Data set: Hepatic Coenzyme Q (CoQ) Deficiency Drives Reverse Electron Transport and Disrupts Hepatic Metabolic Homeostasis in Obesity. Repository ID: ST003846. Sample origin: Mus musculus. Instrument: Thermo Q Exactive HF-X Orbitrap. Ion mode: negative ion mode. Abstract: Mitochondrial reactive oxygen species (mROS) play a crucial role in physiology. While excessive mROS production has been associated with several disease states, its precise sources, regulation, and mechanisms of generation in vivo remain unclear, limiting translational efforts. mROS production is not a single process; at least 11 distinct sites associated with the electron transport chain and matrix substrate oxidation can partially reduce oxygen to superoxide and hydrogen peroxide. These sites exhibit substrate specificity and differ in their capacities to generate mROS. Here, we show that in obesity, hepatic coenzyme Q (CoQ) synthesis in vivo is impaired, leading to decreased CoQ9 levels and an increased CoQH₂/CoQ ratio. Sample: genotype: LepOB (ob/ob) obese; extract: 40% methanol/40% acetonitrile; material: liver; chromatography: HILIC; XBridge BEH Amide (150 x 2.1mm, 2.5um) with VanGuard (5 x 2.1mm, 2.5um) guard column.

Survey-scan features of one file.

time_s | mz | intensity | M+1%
355 | 744.854 | 5.1e5 | -
355 | 532.925 | 4.6e5 | 18
355 | 506.888 | 3.2e5 | -
355 | 510.934 | 2.9e5 | 15
355 | 630.902 | 2.7e5 | 16
355 | 746.852 | 2.5e5 | -
356 | 314.980 | 8.3e5 | 10
356 | 238.994 | 7.7e5 | 6
357 | 179.038 | 3.2e5 | -
358 | 103.957 | 2.5e5 | -
360 | 135.030 | 2.5e6 | 4
361 | 123.902 | 7.1e5 | -
361 | 125.900 | 2.6e5 | -
363 | 223.799 | 2.4e5 | -
363 | 221.801 | 2.1e5 | -
365 | 94.981 | 8.1e5 | -
370 | 108.013 | 3.7e5 | -
373 | 232.764 | 5.4e5 | -
373 | 230.766 | 3.6e5 | -
373 | 234.762 | 3.3e5 | -
373 | 88.040 | 2.6e5 | -
374 | 134.866 | 8.6e6 | -
374 | 132.868 | 7.9e6 | -
374 | 136.863 | 3.0e6 | -
374 | 98.972 | 1.2e6 | -
374 | 116.929 | 6.6e5 | -
374 | 138.860 | 3.7e5 | -
374 | 247.843 | 3.5e5 | -
376 | 172.958 | 1.2e6 | -
376 | 96.976 | 8.0e5 | -
376 | 154.947 | 2.7e5 | -
377 | 99.006 | 8.5e5 | -
377 | 158.910 | 8.4e5 | -
377 | 147.947 | 5.9e5 | -
377 | 103.957 | 3.1e5 | -
377 | 136.967 | 2.8e5 | -
378 | 141.017 | 1.1e8 | 5
378 | 305.023 | 1.3e7 | 9
378 | 223.020 | 1.0e7 | 6
378 | 387.026 | 8.4e6 | 11
378 | 469.029 | 4.2e6 | 13
378 | 551.032 | 1.9e6 | -
378 | 299.006 | 1.3e6 | 8
378 | 245.043 | 1.1e6 | 7
378 | 633.036 | 1.0e6 | -
378 | 181.010 | 7.2e5 | -
378 | 345.016 | 6.3e5 | 7
378 | 381.009 | 5.2e5 | 12
378 | 263.012 | 5.1e5 | -
378 | 427.019 | 3.3e5 | 12
378 | 410.987 | 2.7e5 | -
378 | 463.012 | 2.6e5 | -
378 | 574.994 | 2.5e5 | -
379 | 119.017 | 2.5e6 | 3
379 | 180.957 | 1.6e6 | 3
379 | 179.038 | 9.1e5 | -
379 | 99.007 | 8.3e5 | -
379 | 127.001 | 3.3e5 | -
381 | 156.912 | 2.3e6 | 2
381 | 112.923 | 1.2e6 | -
381 | 114.921 | 5.5e5 | -
381 | 114.920 | 3.6e5 | -
381 | 160.908 | 3.2e5 | -
381 | 103.957 | 2.9e5 | -
381 | 149.945 | 2.4e5 | -
382 | 123.902 | 6.0e5 | -
382 | 116.929 | 5.2e5 | -
383 | 134.865 | 1.1e7 | -
383 | 132.868 | 1.0e7 | -
383 | 136.863 | 3.8e6 | -
383 | 172.958 | 1.0e6 | -
383 | 96.976 | 8.2e5 | -
383 | 138.860 | 4.7e5 | -
385 | 88.040 | 2.2e6 | -
385 | 170.044 | 6.7e5 | 5
387 | 230.766 | 1.1e6 | -
387 | 220.119 | 5.4e5 | 11
387 | 146.082 | 2.5e5 | -
387 | 271.888 | 2.2e5 | -
388 | 232.764 | 2.0e6 | -
388 | 234.761 | 1.2e6 | -
388 | 236.759 | 3.5e5 | -
389 | 245.043 | 1.2e6 | 5
395 | 116.072 | 2.2e5 | -
400 | 116.929 | 5.5e5 | -
400 | 246.981 | 2.5e5 | 8
403 | 194.906 | 4.0e5 | -
405 | 165.041 | 1.1e6 | 4
407 | 99.006 | 6.3e5 | -
409 | 217.033 | 2.8e5 | -
409 | 292.950 | 2.5e5 | -
410 | 195.051 | 4.7e7 | 7
410 | 134.866 | 3.5e5 | -
410 | 96.976 | 3.1e5 | -
410 | 177.041 | 2.5e5 | -
412 | 341.109 | 1.8e6 | 11
412 | 401.130 | 1.2e6 | 15
412 | 537.167 | 1.1e6 | 21
412 | 286.060 | 8.9e5 | 6
413 | 123.902 | 3.9e5 | -
416 | 204.971 | 3.2e5 | -
419 | 134.865 | 4.3e6 | -
419 | 74.025 | 1.4e6 | 2
419 | 156.028 | 3.9e5 | -
420 | 122.970 | 2.4e5 | -
421 | 193.036 | 3.7e5 | 6
423 | 134.865 | 5.5e6 | -
423 | 98.972 | 3.5e6 | -
423 | 178.945 | 3.1e6 | -
423 | 176.949 | 2.1e6 | -
423 | 96.976 | 7.2e5 | -
423 | 230.766 | 7.0e5 | -
423 | 234.920 | 5.3e5 | -
423 | 142.020 | 4.3e5 | -
423 | 204.971 | 3.7e5 | 4
423 | 123.902 | 3.5e5 | -
423 | 119.017 | 3.4e5 | -
423 | 223.799 | 3.0e5 | -
423 | 179.945 | 2.6e5 | 9
423 | 294.942 | 2.5e5 | -
423 | 237.916 | 2.4e5 | -
423 | 138.860 | 2.2e5 | -
424 | 238.912 | 2.1e6 | -
424 | 236.916 | 1.6e6 | -
424 | 180.941 | 1.5e6 | -
424 | 240.907 | 1.2e6 | -
424 | 172.958 | 9.0e5 | -
424 | 73.029 | 8.3e5 | -
424 | 318.885 | 6.6e5 | 20
424 | 296.937 | 3.6e5 | -
424 | 316.889 | 2.9e5 | -
424 | 239.911 | 2.7e5 | -
424 | 100.968 | 2.4e5 | -
428 | 270.942 | 2.3e5 | -
430 | 232.764 | 1.7e6 | -
430 | 230.766 | 9.2e5 | -
431 | 181.010 | 3.6e5 | -
431 | 174.954 | 3.4e5 | -
431 | 114.902 | 2.5e5 | -
431 | 154.947 | 2.4e5 | -
433 | 118.051 | 1.2e6 | 4
433 | 115.004 | 7.5e5 | -
437 | 127.051 | 3.1e6 | 6
437 | 167.044 | 1.5e6 | 6
437 | 227.065 | 1.5e6 | 7
437 | 186.104 | 1.3e6 | -
437 | 247.843 | 1.0e6 | 3
437 | 245.845 | 9.0e5 | 5
437 | 122.970 | 5.0e5 | -
437 | 123.902 | 4.0e5 | -
437 | 89.024 | 3.8e5 | -
437 | 323.018 | 3.0e5 | -
437 | 101.061 | 2.3e5 | -
438 | 145.062 | 5.8e7 | 0
438 | 313.113 | 4.3e6 | 10
438 | 146.065 | 3.3e6 | 2
438 | 128.035 | 1.6e6 | 5
438 | 161.046 | 7.4e5 | 7
438 | 481.164 | 6.3e5 | 13
438 | 146.059 | 4.6e5 | 6
438 | 112.923 | 4.4e5 | -
438 | 335.095 | 3.9e5 | -
438 | 291.131 | 3.7e5 | -
438 | 303.051 | 2.7e5 | -
438 | 117.019 | 2.6e5 | -
438 | 649.215 | 2.5e5 | -
439 | 115.004 | 1.1e6 | 4
440 | 249.047 | 3.9e5 | 7
440 | 271.888 | 3.0e5 | -
440 | 242.960 | 2.5e5 | -
440 | 319.027 | 2.4e5 | -
442 | 180.957 | 4.5e5 | -
442 | 249.841 | 3.3e5 | -
442 | 138.860 | 2.5e5 | -
444 | 112.922 | 5.1e5 | -
444 | 99.006 | 3.9e5 | -
444 | 158.911 | 3.1e5 | -
445 | 132.868 | 5.2e6 | -
445 | 136.863 | 1.3e6 | -
445 | 234.762 | 1.0e6 | -
445 | 230.766 | 9.7e5 | -
445 | 123.902 | 3.5e5 | -
445 | 269.889 | 3.4e5 | 5
445 | 236.759 | 3.1e5 | -
445 | 221.801 | 2.9e5 | -
445 | 114.921 | 2.3e5 | -
447 | 131.035 | 4.0e5 | -
447 | 112.923 | 3.8e5 | -
447 | 402.165 | 3.3e5 | 18
448 | 316.117 | 6.3e6 | 10
448 | 242.080 | 1.9e6 | 7
448 | 171.007 | 4.0e5 | -
448 | 318.096 | 3.0e5 | -
453 | 204.971 | 2.1e5 | -
454 | 234.920 | 3.8e5 | -
456 | 174.954 | 3.3e5 | -
458 | 181.010 | 3.1e5 | -
460 | 104.035 | 1.4e6 | 3
460 | 194.906 | 4.2e5 | -
460 | 76.970 | 2.4e5 | -
465 | 131.035 | 4.5e5 | -
466 | 214.049 | 4.3e6 | 5
466 | 147.947 | 2.7e5 | -
466 | 296.052 | 2.1e5 | -
468 | 193.035 | 1.1e7 | 7
468 | 113.024 | 3.9e5 | 6
469 | 188.057 | 2.4e6 | 7
469 | 133.014 | 3.0e5 | 4
469 | 112.923 | 2.5e5 | -
469 | 275.038 | 2.5e5 | 13
469 | 101.061 | 2.3e5 | 5
472 | 204.971 | 2.2e5 | -
475 | 117.019 | 7.8e6 | 4
475 | 179.056 | 2.9e6 | 6
475 | 239.077 | 1.4e6 | 8
475 | 99.009 | 2.2e5 | -
479 | 146.046 | 4.0e5 | 4
480 | 145.062 | 2.5e5 | -
481 | 174.089 | 3.8e5 | 7
481 | 131.083 | 3.1e5 | 5
483 | 147.030 | 1.2e6 | 5
483 | 129.020 | 2.4e5 | 5
487 | 131.046 | 2.8e5 | 4
491 | 138.020 | 2.6e5 | 5
491 | 182.010 | 2.5e5 | 7
494 | 194.906 | 9.3e5 | -
497 | 146.046 | 2.1e7 | 6
497 | 128.036 | 1.8e6 | 4
497 | 102.056 | 1.5e6 | 5
497 | 168.028 | 1.0e6 | 5
497 | 315.081 | 4.3e5 | -
497 | 250.031 | 3.7e5 | 7
497 | 337.063 | 2.7e5 | -
497 | 228.049 | 2.6e5 | -
497 | 244.014 | 2.5e5 | -
499 | 134.866 | 1.7e6 | -
499 | 136.863 | 4.2e5 | -
504 | 133.014 | 3.6e7 | 5
504 | 115.004 | 2.8e6 | 4
504 | 89.025 | 7.8e5 | 3
504 | 142.020 | 3.9e5 | 2
504 | 134.866 | 2.2e5 | -
516 | 123.902 | 5.2e5 | -
516 | 112.937 | 2.2e5 | -
518 | 132.030 | 8.4e5 | 3
521 | 134.866 | 1.2e6 | -
521 | 136.863 | 2.8e5 | -
524 | 299.006 | 2.6e5 | 9
525 | 357.104 | 9.1e5 | 12
530 | 403.556 | 4.9e5 | 3
535 | 346.056 | 2.0e6 | 10
539 | 253.010 | 2.2e5 | -
541 | 171.007 | 4.3e6 | 3
541 | 96.960 | 1.6e6 | -
541 | 172.958 | 1.4e6 | -
542 | 132.982 | 2.8e5 | -
545 | 662.102 | 5.7e6 | 23
545 | 540.054 | 1.3e6 | 17
545 | 355.088 | 5.2e5 | -
545 | 321.088 | 4.5e5 | 11
546 | 606.074 | 3.3e6 | 18
546 | 98.972 | 2.7e6 | -
546 | 302.534 | 1.0e6 | 21
546 | 122.970 | 9.2e5 | -
546 | 179.945 | 2.2e5 | -
548 | 238.912 | 2.7e6 | -
548 | 236.916 | 2.7e6 | -
548 | 178.945 | 2.4e6 | -
548 | 176.949 | 1.5e6 | -
548 | 240.908 | 9.7e5 | -
548 | 180.941 | 9.7e5 | -
548 | 318.885 | 6.4e5 | 21
548 | 296.937 | 5.4e5 | -
548 | 294.942 | 4.5e5 | -
548 | 316.889 | 4.2e5 | 19
548 | 96.976 | 4.1e5 | -
548 | 628.057 | 3.9e5 | 18
548 | 237.916 | 3.8e5 | -
548 | 239.911 | 3.2e5 | 10
548 | 131.035 | 2.8e5 | -
548 | 376.856 | 2.8e5 | 31
549 | 234.921 | 8.4e5 | -
549 | 333.059 | 8.0e5 | -
549 | 174.954 | 4.5e5 | -
550 | 229.012 | 5.0e5 | 4
550 | 117.019 | 2.9e5 | -
551 | 323.029 | 3.2e6 | 9
560 | 154.948 | 5.7e5 | -
560 | 173.009 | 2.9e5 | 5
561 | 565.048 | 2.4e6 | 16
561 | 172.958 | 2.4e6 | -
561 | 587.030 | 4.5e5 | 16
561 | 196.995 | 4.3e5 | 3
561 | 241.012 | 3.2e5 | 5
561 | 232.925 | 3.0e5 | -
572 | 96.970 | 1.7e6 | -
572 | 259.023 | 2.7e5 | 6
572 | 178.973 | 2.6e5 | -
574 | 194.906 | 7.7e6 | -
574 | 272.883 | 1.1e6 | -
574 | 78.959 | 8.3e5 | -
574 | 192.912 | 4.1e5 | -
574 | 196.902 | 2.2e5 | 8
575 | 116.929 | 4.2e6 | -
575 | 195.906 | 1.3e6 | 8
575 | 140.012 | 7.9e5 | -
575 | 143.916 | 6.7e5 | -
575 | 117.929 | 5.0e5 | 6
575 | 236.953 | 4.0e5 | 3
575 | 99.926 | 3.2e5 | -
575 | 322.045 | 2.1e5 | -
583 | 362.051 | 3.3e5 | 9
586 | 289.033 | 5.3e5 | 8
586 | 173.958 | 2.5e5 | 13
587 | 259.023 | 2.2e5 | -
589 | 174.954 | 2.2e5 | -
594 | 672.059 | 3.3e6 | 24
594 | 426.022 | 1.1e6 | 10
594 | 335.526 | 9.4e5 | 21
594 | 611.145 | 6.9e5 | 23
594 | 305.069 | 5.0e5 | 21
594 | 336.525 | 4.5e5 | 23
594 | 694.042 | 3.9e5 | 32
594 | 627.062 | 3.0e5 | 21
596 | 247.843 | 8.4e5 | 3
596 | 245.845 | 7.3e5 | 3
596 | 180.957 | 5.7e5 | 5
597 | 333.029 | 2.7e5 | 29
600 | 134.866 | 3.6e6 | -
600 | 132.868 | 3.3e6 | -
600 | 156.912 | 9.9e5 | -
600 | 112.923 | 5.1e5 | -
600 | 158.910 | 4.6e5 | -
600 | 114.902 | 4.1e5 | -
601 | 230.766 | 3.6e5 | -
604 | 242.080 | 7.1e5 | 7
604 | 168.043 | 4.4e5 | 4
605 | 136.863 | 1.1e6 | -
605 | 259.023 | 1.1e6 | 6
605 | 232.764 | 7.6e5 | -
605 | 234.762 | 4.6e5 | -
605 | 230.767 | 4.5e5 | -
671 | 204.971 | 2.6e5 | -
677 | 136.863 | 2.2e5 | -
691 | 136.863 | 2.2e5 | -
695 | 154.948 | 6.7e5 | -
695 | 76.970 | 3.5e5 | -
739 | 134.866 | 1.1e6 | -
739 | 136.863 | 2.6e5 | -
770 | 112.923 | 2.3e5 | -
771 | 236.916 | 3.5e5 | -
771 | 178.945 | 3.2e5 | -
771 | 238.912 | 3.0e5 | -
773 | 176.949 | 4.5e5 | -
778 | 143.916 | 3.6e5 | -
780 | 194.906 | 3.9e6 | -
780 | 116.929 | 2.2e6 | -
780 | 195.906 | 6.1e5 | 8
780 | 272.883 | 5.9e5 | -
780 | 117.929 | 2.6e5 | 6
783 | 99.006 | 6.4e5 | -
783 | 96.970 | 3.5e5 | -
828 | 145.098 | 8.5e5 | 5
828 | 76.970 | 4.7e5 | -
836 | 136.863 | 2.3e5 | -
846 | 134.866 | 1.0e6 | -
847 | 112.923 | 2.3e5 | -
850 | 156.912 | 4.2e5 | 3
851 | 132.868 | 1.0e6 | -
851 | 136.863 | 2.6e5 | -
855 | 136.863 | 2.6e5 | -
905 | 134.865 | 8.0e5 | -
909 | 136.863 | 2.6e5 | -
912 | 123.902 | 2.5e5 | -
920 | 98.972 | 3.5e5 | -
920 | 256.996 | 2.8e5 | 8
926 | 217.003 | 8.1e6 | 7
926 | 201.026 | 2.8e5 | 5
929 | 299.006 | 3.7e5 | 8
930 | 174.993 | 2.7e6 | -
930 | 194.906 | 2.0e6 | -
930 | 116.929 | 1.4e6 | -
930 | 132.982 | 1.3e6 | 2
930 | 90.971 | 6.2e5 | -
930 | 143.916 | 4.6e5 | -
930 | 195.906 | 3.0e5 | 8
933 | 96.970 | 2.5e5 | -
940 | 166.984 | 3.4e5 | -
1004 | 76.970 | 6.9e5 | -
1004 | 95.980 | 2.5e5 | -
1013 | 132.868 | 3.8e5 | -
1062 | 132.868 | 4.0e5 | -
1069 | 173.958 | 1.2e6 | 15
1069 | 232.979 | 7.3e5 | -
1069 | 155.947 | 2.5e5 | -
1070 | 172.958 | 1.2e7 | -
1070 | 154.948 | 2.7e6 | -
1070 | 232.925 | 2.5e6 | -
1070 | 155.002 | 1.8e6 | 2
1070 | 196.994 | 1.2e6 | -
